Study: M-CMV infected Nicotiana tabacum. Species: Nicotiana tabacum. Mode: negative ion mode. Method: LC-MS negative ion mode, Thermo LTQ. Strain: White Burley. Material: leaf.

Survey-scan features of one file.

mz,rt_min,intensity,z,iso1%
577.3,4.05,1.5e3,1,47
367.2,4.05,1.0e3,-,-
406.2,4.05,1.0e3,-,-
501.1,4.05,9.2e2,-,-
597.5,4.05,8.9e2,1,59
206.4,4.05,8.8e2,-,-
383.0,4.05,8.4e2,-,-
250.8,4.06,2.8e3,-,-
315.3,4.06,1.9e3,1,35
564.4,4.06,1.6e3,1,55
461.1,4.06,8.7e2,-,-
535.3,4.06,8.3e2,-,-
511.4,4.06,8.2e2,-,-
418.2,4.06,7.7e2,-,-
597.2,4.06,7.6e2,-,-
647.6,4.06,7.5e2,-,-
265.1,4.07,2.6e3,-,-
211.1,4.07,1.3e3,-,-
418.7,4.07,1.2e3,-,-
285.2,4.07,1.0e3,-,-
399.4,4.07,9.9e2,-,-
226.2,4.07,9.4e2,-,-
282.2,4.07,8.7e2,-,-
304.1,4.07,7.4e2,-,-
144.1,4.08,2.5e3,-,-
357.2,4.08,1.1e3,-,-
338.3,4.08,1.0e3,-,-
490.4,4.08,1.0e3,-,-
603.2,4.08,8.7e2,-,-
303.3,4.08,2.0e3,-,-
356.8,4.08,1.4e3,-,-
273.0,4.08,1.4e3,-,-
340.1,4.08,1.0e3,-,-
365.3,4.09,3.9e3,1,23
220.3,4.09,8.7e2,-,-
536.5,4.09,8.6e2,-,-
715.3,4.09,8.1e2,-,-
407.3,4.10,1.1e3,-,-
272.4,4.10,9.8e2,-,-
759.2,4.10,9.3e2,1,53
831.6,4.10,8.3e2,-,-
716.1,4.10,8.0e2,-,-
593.3,4.10,7.7e2,-,-
831.3,4.11,1.2e3,-,-
236.4,4.11,9.2e2,-,-
305.1,4.11,7.5e2,-,-
294.2,4.12,1.7e3,-,-
470.4,4.12,1.3e3,-,-
443.2,4.12,1.1e3,-,-
409.0,4.12,1.1e3,-,-
480.5,4.12,1.8e3,-,-
521.0,4.12,1.4e3,-,-
565.2,4.12,9.5e2,-,-
494.6,4.12,8.1e2,-,-
935.3,4.13,1.9e3,-,-
714.9,4.13,1.8e3,-,-
472.4,4.13,1.7e3,-,-
447.3,4.13,1.4e3,-,-
493.4,4.13,1.4e3,-,-
635.7,4.13,1.2e3,1,38
587.1,4.13,1.1e3,-,-
450.1,4.13,1.0e3,-,-
263.1,4.14,2.3e3,-,-
712.5,4.14,2.2e3,1,41
311.2,4.14,1.8e3,-,-
775.4,4.15,9.9e2,-,-
455.4,4.15,9.6e2,-,-
301.3,4.15,8.8e2,-,-
333.2,4.16,2.2e3,-,-
500.3,4.16,1.2e3,-,-
705.3,4.16,1.2e3,1,49
259.1,4.16,1.2e3,-,-
681.7,4.16,1.2e3,-,-
508.3,4.16,1.1e3,-,-
389.3,4.16,1.1e3,-,-
317.3,4.16,7.1e3,-,-
204.1,4.16,5.1e3,-,-
827.5,4.16,3.2e3,-,-
402.2,4.16,2.1e3,-,-
220.0,4.16,1.5e3,-,-
699.4,4.16,1.4e3,-,-
964.9,4.16,1.4e3,1,31
510.9,4.16,1.3e3,-,-
218.1,4.16,1.1e3,-,-
434.2,4.16,9.3e2,-,-
742.9,4.16,8.0e2,-,-
84.1,4.16,7.9e2,-,-
341.0,4.17,6.6e3,1,16
449.2,4.17,6.2e3,-,-
388.7,4.17,3.1e3,-,-
700.4,4.17,2.4e3,-,-
739.4,4.17,1.2e3,-,-
613.1,4.17,1.1e3,-,-
462.9,4.17,9.7e2,-,-
445.2,4.17,9.1e2,-,-
507.1,4.17,9.1e2,-,-
352.9,4.17,8.9e2,-,-
154.3,4.18,6.5e3,-,-
390.1,4.18,3.8e3,-,-
713.0,4.18,1.4e3,-,-
